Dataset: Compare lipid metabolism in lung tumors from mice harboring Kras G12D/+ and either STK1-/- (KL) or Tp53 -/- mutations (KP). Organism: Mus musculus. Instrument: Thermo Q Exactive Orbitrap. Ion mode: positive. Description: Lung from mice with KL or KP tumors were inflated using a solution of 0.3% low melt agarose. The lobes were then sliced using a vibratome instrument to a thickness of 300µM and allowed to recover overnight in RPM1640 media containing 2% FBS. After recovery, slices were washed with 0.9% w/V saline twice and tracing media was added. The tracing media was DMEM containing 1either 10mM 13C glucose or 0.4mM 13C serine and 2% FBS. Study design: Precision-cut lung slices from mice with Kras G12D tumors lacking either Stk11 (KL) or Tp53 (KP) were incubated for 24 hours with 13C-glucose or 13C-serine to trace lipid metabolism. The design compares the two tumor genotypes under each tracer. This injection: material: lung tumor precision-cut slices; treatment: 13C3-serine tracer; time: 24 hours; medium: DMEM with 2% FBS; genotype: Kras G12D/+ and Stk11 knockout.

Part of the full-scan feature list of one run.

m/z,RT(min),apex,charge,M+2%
792.553,14.34,6.5e5,-,-
1132.044,14.35,3.6e6,1,33
874.687,14.35,1.2e6,-,-
807.717,14.35,9.0e5,-,-
606.618,14.36,4.2e6,1,-
593.491,14.36,2.7e6,1,-
878.700,14.36,2.6e6,1,23
830.654,14.36,8.2e5,-,-
666.567,14.36,8.1e5,1,-
790.632,14.36,7.2e5,-,-
876.647,14.36,6.9e6,-,-
1225.139,14.36,3.3e6,1,37
953.832,14.36,2.4e6,-,-
772.712,14.36,2.3e6,-,-
878.654,14.37,1.4e6,-,-
866.661,14.38,3.5e6,1,17
918.745,14.39,1.2e6,-,-
861.744,14.39,8.7e5,1,-
877.651,14.40,4.0e6,-,-
601.517,14.40,2.5e6,1,-
954.849,14.40,2.2e6,-,-
826.713,14.40,9.2e5,1,-
822.672,14.40,6.8e5,-,-
949.886,14.41,8.1e5,-,-
854.699,14.42,2.0e6,1,28
675.532,14.43,2.0e6,1,-
696.626,14.43,1.6e6,1,-
895.748,14.43,8.5e5,-,-
660.593,14.43,8.1e5,-,-
656.634,14.44,7.6e6,1,16
940.677,14.44,1.5e6,-,-
839.698,14.45,5.9e6,-,-
647.614,14.45,1.8e6,-,-
608.624,14.45,1.3e6,1,-
1007.879,14.45,1.2e6,1,-
836.806,14.45,9.7e5,-,-
947.880,14.46,3.5e6,-,-
646.611,14.46,2.1e6,-,-
645.543,14.47,6.4e6,1,9
623.561,14.47,2.7e6,1,-
